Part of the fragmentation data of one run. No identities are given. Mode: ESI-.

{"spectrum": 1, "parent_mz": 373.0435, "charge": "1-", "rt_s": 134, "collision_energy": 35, "peaks": [[77.9368,36],[84.9511,34],[158.1707,31],[179.8477,32],[225.0063,52],[357.0121,100]]}

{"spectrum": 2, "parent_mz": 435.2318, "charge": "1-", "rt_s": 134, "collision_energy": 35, "peaks": [[93.0934,28],[93.9998,27],[112.9851,23],[147.9590,27],[152.9947,47],[165.1859,21],[196.1066,24],[289.0340,29],[294.0402,28],[299.2578,100],[367.2450,88]]}

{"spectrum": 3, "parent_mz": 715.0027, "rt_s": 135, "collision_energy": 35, "peaks": [[82.9738,12],[87.0087,22],[104.9994,45],[112.9857,27],[134.9877,100],[179.9087,13],[223.0046,15],[245.1170,14],[671.7773,13]]}

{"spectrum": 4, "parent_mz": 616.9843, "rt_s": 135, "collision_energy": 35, "peaks": [[81.9551,8],[84.9901,16],[124.1016,8],[257.8600,9],[267.9482,9],[294.7329,8],[295.8493,8],[346.2380,8],[354.7678,7],[375.2375,21],[379.1903,8],[391.9185,8],[394.9926,9],[462.2856,22],[480.2954,100],[481.2969,17],[570.3453,56],[571.3458,20]]}

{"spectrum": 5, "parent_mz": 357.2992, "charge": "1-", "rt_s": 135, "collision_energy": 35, "peaks": [[73.9639,6],[104.9811,7],[252.7379,6],[261.0532,8],[303.0574,7],[311.2214,6],[347.3435,7],[357.2996,100]]}

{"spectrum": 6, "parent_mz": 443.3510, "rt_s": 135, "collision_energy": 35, "peaks": [[77.8969,4],[83.0497,5],[102.9561,14],[110.9751,5],[112.9851,10],[171.8416,4],[305.7643,4],[443.3515,100]]}

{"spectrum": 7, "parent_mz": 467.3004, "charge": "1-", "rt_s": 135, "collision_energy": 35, "peaks": [[78.9556,86],[115.8536,91],[190.9911,92],[233.0612,86],[271.3088,84],[340.3258,100]]}

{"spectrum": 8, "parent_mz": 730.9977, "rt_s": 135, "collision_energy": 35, "peaks": [[125.1034,4],[134.9876,100],[220.9879,11],[254.9165,8],[462.2870,19],[487.0971,4],[552.3372,15],[594.3843,10],[684.4346,13],[706.2157,4]]}

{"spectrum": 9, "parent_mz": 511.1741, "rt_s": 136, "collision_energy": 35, "peaks": [[93.8690,14],[102.9562,41],[112.9848,15],[166.0865,14],[209.1716,13],[225.9990,15],[238.9303,30],[277.0669,15],[306.9187,34],[315.0608,34],[333.0713,100],[360.3797,14],[465.1684,83]]}

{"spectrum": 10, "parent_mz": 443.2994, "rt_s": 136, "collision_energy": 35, "peaks": [[82.9243,25],[83.0497,27],[102.9563,100],[110.9750,29],[112.9849,32],[113.1044,23],[133.0579,20],[250.8862,21],[260.8802,36],[278.8100,25],[304.9330,23],[394.8849,21]]}

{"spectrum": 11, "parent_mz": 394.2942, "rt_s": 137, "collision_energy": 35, "peaks": [[94.9087,85],[97.9008,91],[105.0195,100],[109.0607,86],[128.0712,84],[299.9293,85],[337.6893,89]]}

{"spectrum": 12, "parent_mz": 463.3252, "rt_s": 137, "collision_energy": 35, "peaks": [[169.1641,27],[174.9550,74],[190.9293,38],[263.9963,35],[272.0947,33],[357.2619,100],[417.3197,68]]}

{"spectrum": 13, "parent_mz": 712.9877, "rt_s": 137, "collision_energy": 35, "peaks": [[84.8832,33],[90.0737,31],[104.9972,44],[134.9877,100],[156.8851,43],[168.0467,42],[170.1808,39],[431.0122,36],[539.1779,34]]}

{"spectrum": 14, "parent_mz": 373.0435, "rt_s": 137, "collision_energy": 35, "peaks": [[104.9878,24],[146.9605,17],[174.9554,35],[205.9859,20],[207.9080,19],[226.2008,19],[274.8822,15],[283.2422,47],[327.2317,100]]}

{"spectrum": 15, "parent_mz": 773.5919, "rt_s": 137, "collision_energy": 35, "peaks": [[94.0729,7],[99.9770,8],[100.9329,16],[110.0841,9],[115.9582,11],[142.9180,13],[158.9743,12],[171.0430,16],[192.9220,16],[257.8676,16],[283.2423,20],[327.2310,100],[364.4307,16],[375.3190,17],[403.9749,16],[427.8442,17],[584.2164,17],[587.6838,17],[595.3836,56],[676.5532,18],[709.4294,46],[727.4441,56]]}

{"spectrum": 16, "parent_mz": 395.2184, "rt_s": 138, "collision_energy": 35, "peaks": [[113.0492,50],[174.9553,100],[263.8178,45],[327.2297,65],[342.7820,51]]}

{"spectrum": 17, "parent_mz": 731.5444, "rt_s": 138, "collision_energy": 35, "peaks": [[93.0757,7],[93.9568,6],[100.9336,8],[134.9877,100],[154.8410,9],[158.9752,10],[195.0670,8],[220.9882,19],[245.8787,7],[283.2430,9],[327.2338,44],[462.2869,9],[463.2884,16],[463.9750,10],[553.3370,18],[595.3828,11],[602.1007,8],[685.4360,17]]}

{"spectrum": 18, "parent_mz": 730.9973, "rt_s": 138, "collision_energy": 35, "peaks": [[92.8969,6],[101.0583,8],[134.9876,100],[197.1046,7],[220.9877,18],[242.1801,7],[322.8445,7],[322.9043,7],[447.2794,8],[462.2887,23],[493.0531,8],[542.8171,8],[552.3385,28],[594.3832,15],[684.4368,22]]}

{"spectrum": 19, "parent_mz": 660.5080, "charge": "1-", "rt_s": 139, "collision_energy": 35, "peaks": [[157.1221,38],[171.1017,62],[174.9559,42],[304.2595,26],[327.2307,100],[328.2339,74],[374.3056,29],[457.1881,67],[481.2961,41],[483.2942,41],[491.7360,34],[564.2089,27],[615.3981,38]]}

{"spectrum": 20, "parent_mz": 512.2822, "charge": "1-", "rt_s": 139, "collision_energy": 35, "peaks": [[101.9599,8],[146.9526,7],[176.2197,8],[247.9151,9],[270.7347,8],[276.9545,8],[283.2415,26],[300.7733,7],[316.0617,7],[327.2315,100],[334.0740,18],[466.1705,29],[501.5030,12]]}

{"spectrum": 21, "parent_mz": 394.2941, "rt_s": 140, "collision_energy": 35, "peaks": [[65.3335,20],[69.0034,18],[73.1836,16],[137.6680,18],[173.4087,100],[177.4108,18],[334.9884,18],[361.4656,18],[367.3246,19]]}

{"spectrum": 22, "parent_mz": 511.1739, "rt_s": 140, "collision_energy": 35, "peaks": [[102.9562,21],[112.9849,19],[207.9991,9],[228.0143,17],[238.9301,25],[253.8446,10],[274.2440,11],[283.2626,20],[299.9125,10],[315.0610,20],[333.0717,100],[359.7494,11],[433.2693,9],[465.1679,80],[467.2206,11],[471.4377,11]]}

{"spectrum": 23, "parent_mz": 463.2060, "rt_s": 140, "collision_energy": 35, "peaks": [[80.1048,17],[112.9850,41],[244.7806,18],[298.0369,19],[309.0199,19],[327.2316,53],[349.1850,23],[357.2632,28],[395.2189,100],[417.3198,28]]}

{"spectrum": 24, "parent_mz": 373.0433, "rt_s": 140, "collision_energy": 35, "peaks": [[174.9552,4],[229.1945,5],[283.2415,50],[304.9109,6],[327.2313,100],[357.0129,6]]}

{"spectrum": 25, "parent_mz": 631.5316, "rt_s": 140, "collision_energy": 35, "peaks": [[114.8466,15],[299.2580,100],[361.8307,16],[405.8780,16],[417.0428,17],[469.0167,20]]}

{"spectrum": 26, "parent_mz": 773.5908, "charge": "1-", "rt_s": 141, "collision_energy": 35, "peaks": [[127.9000,46],[148.0277,47],[263.8886,52],[281.9215,58],[283.2418,78],[327.2305,100],[328.2348,86],[329.2363,68],[343.3134,71],[365.1622,69],[367.3141,63],[673.2649,65],[679.5197,72],[720.8488,62],[766.1516,78]]}

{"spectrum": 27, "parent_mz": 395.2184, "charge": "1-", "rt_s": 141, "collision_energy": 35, "peaks": [[69.9373,9],[77.9755,8],[106.1467,9],[174.9548,17],[203.0454,8],[283.2415,44],[290.1309,11],[327.2314,100],[395.2189,50]]}

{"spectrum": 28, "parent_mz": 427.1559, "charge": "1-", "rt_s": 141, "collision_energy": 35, "peaks": [[99.9252,73],[100.9328,74],[212.8916,40],[221.9550,46],[259.7812,37],[306.2838,39],[351.7119,38],[427.1581,100]]}

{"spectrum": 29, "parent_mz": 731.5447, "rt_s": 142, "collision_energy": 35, "peaks": [[84.1010,11],[96.9074,12],[134.9877,47],[209.8076,12],[241.7697,11],[283.2435,43],[290.1380,11],[327.2338,100],[349.0907,11],[421.4948,10],[462.2869,14],[463.2895,37],[467.9955,11],[532.6550,10],[552.5305,13],[553.3411,29],[595.3860,25],[654.2670,13],[685.4379,42]]}

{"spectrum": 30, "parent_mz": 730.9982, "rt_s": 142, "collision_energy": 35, "peaks": [[104.9883,20],[106.0381,17],[134.9878,56],[135.1701,17],[164.1411,17],[173.8476,21],[194.1983,19],[254.9171,24],[309.9810,18],[322.9048,26],[342.0224,21],[462.2877,100],[552.3387,91],[594.3860,69],[684.4376,85]]}

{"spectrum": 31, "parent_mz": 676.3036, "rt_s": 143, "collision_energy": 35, "peaks": [[104.7456,14],[104.9831,15],[112.9849,87],[122.4497,16],[165.5585,16],[173.4027,100],[173.4180,22],[306.5777,15],[487.5981,18]]}

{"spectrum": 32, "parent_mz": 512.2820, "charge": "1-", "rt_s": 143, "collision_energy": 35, "peaks": [[126.8845,13],[283.2419,44],[303.9857,13],[327.2314,100],[333.0726,26],[334.0739,42],[413.8521,14],[452.1353,14],[466.1705,33]]}

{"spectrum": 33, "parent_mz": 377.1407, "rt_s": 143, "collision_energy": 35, "peaks": [[99.9252,21],[100.9328,17],[104.8709,14],[104.9534,28],[116.9279,67],[200.7745,13],[206.0624,13],[227.8784,19],[233.2333,14],[286.7701,16],[292.7699,14],[308.8247,16],[331.2660,20],[333.3967,13],[377.1412,100]]}

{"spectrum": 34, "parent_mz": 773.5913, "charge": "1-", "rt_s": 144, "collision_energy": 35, "peaks": [[104.8779,12],[104.8826,13],[115.9201,16],[142.9043,14],[274.9319,20],[292.1655,18],[300.1167,20],[327.2313,100],[462.2849,25],[463.2878,28],[595.3824,55],[621.6156,19],[682.1598,19],[727.4780,56]]}

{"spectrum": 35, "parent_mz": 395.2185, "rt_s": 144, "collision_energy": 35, "peaks": [[130.0866,93],[174.9552,100],[176.7836,57],[327.2309,79],[377.3069,63],[395.2187,88]]}

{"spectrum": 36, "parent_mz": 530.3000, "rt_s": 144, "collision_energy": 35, "peaks": [[84.0085,20],[154.8158,19],[255.2317,100],[292.0053,20],[334.0745,18],[352.3758,20],[406.1466,20],[424.4377,19],[480.3078,87]]}

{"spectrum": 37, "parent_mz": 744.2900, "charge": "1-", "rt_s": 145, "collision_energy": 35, "peaks": [[112.9849,100],[164.8594,11],[248.9589,23],[515.1162,14],[565.8873,14],[640.2935,13]]}

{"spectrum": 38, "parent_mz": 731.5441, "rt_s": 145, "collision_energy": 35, "peaks": [[104.9607,20],[223.2444,18],[254.2690,20],[327.2332,39],[462.2882,49],[463.2875,44],[532.2594,19],[553.3430,70],[595.3874,72],[673.9700,21],[685.4395,100]]}

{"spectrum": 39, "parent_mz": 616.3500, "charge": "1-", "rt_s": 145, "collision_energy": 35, "peaks": [[117.9011,6],[139.0101,6],[156.1575,6],[170.9905,7],[271.8438,6],[272.1673,6],[281.8437,6],[376.2407,12],[386.3540,6],[463.2859,11],[480.2957,23],[481.2977,100],[553.3377,9],[555.3146,12],[571.3472,72]]}

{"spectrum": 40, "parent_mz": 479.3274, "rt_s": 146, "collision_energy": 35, "peaks": [[75.0034,4],[78.9585,11],[164.2045,4],[207.0627,4],[282.2504,8],[367.9668,4],[479.3279,100]]}

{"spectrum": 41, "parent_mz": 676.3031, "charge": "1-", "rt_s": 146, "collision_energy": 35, "peaks": [[105.0424,8],[112.9850,100],[180.9723,12],[222.2531,8],[304.1056,8],[319.1668,8]]}

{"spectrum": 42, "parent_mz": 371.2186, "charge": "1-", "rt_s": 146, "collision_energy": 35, "peaks": [[91.1051,7],[101.0059,7],[105.8667,7],[118.9903,7],[126.9887,7],[303.2314,100],[355.3820,8],[371.2184,45]]}

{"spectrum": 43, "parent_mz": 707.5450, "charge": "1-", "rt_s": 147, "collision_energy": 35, "peaks": [[259.2435,4],[303.2335,100]]}

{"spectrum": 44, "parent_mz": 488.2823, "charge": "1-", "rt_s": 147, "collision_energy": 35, "peaks": [[259.2419,6],[303.2314,100]]}

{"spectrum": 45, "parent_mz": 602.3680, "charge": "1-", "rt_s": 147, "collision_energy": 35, "peaks": [[259.2421,8],[303.2315,100]]}

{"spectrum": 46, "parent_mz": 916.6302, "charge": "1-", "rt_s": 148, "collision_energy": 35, "peaks": [[119.8509,5],[123.0452,5],[150.1084,7],[177.9819,6],[221.1244,7],[303.2310,11],[375.2368,17],[377.2765,8],[435.4509,8],[480.2951,100],[488.4947,10],[612.3925,63]]}

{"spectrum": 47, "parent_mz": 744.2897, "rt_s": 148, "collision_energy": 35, "peaks": [[88.9976,22],[104.9921,29],[112.9849,100],[150.0429,37],[162.9109,36],[228.7968,47],[243.1054,44],[361.9453,42],[414.2595,47],[569.4301,49]]}

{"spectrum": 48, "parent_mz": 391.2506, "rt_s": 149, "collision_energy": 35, "peaks": [[74.0822,5],[128.0888,6],[186.9284,100],[254.9155,69],[262.0300,5],[283.2634,11],[304.1371,6],[337.9326,5]]}

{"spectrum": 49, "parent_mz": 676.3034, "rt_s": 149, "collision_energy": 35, "peaks": [[112.9850,100],[133.0836,14],[285.3252,15],[405.4041,15],[461.7657,15],[630.3105,29]]}

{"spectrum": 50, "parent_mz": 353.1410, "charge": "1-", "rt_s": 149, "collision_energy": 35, "peaks": [[84.9381,5],[99.9251,15],[100.9329,9],[115.9200,4],[116.9278,48],[309.1511,4],[335.1304,2],[353.1409,100]]}

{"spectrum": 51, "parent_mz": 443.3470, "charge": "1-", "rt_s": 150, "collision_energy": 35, "peaks": [[102.0555,38],[110.9751,100],[165.8804,39],[201.1366,45],[260.8805,50],[335.8842,40],[341.8523,38]]}

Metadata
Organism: Homo sapiens
Mass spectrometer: Obitrap ID-X Tribrid
Study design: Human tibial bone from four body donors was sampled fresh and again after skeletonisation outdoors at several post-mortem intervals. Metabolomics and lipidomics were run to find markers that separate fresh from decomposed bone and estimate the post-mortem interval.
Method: HILIC, negative ESI, metabolomics
Material: tibial bone
Time: 2-10 days (fresh, pre-placement)
Decomposition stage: Fresh
Clinical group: deceased body donor
Dataset: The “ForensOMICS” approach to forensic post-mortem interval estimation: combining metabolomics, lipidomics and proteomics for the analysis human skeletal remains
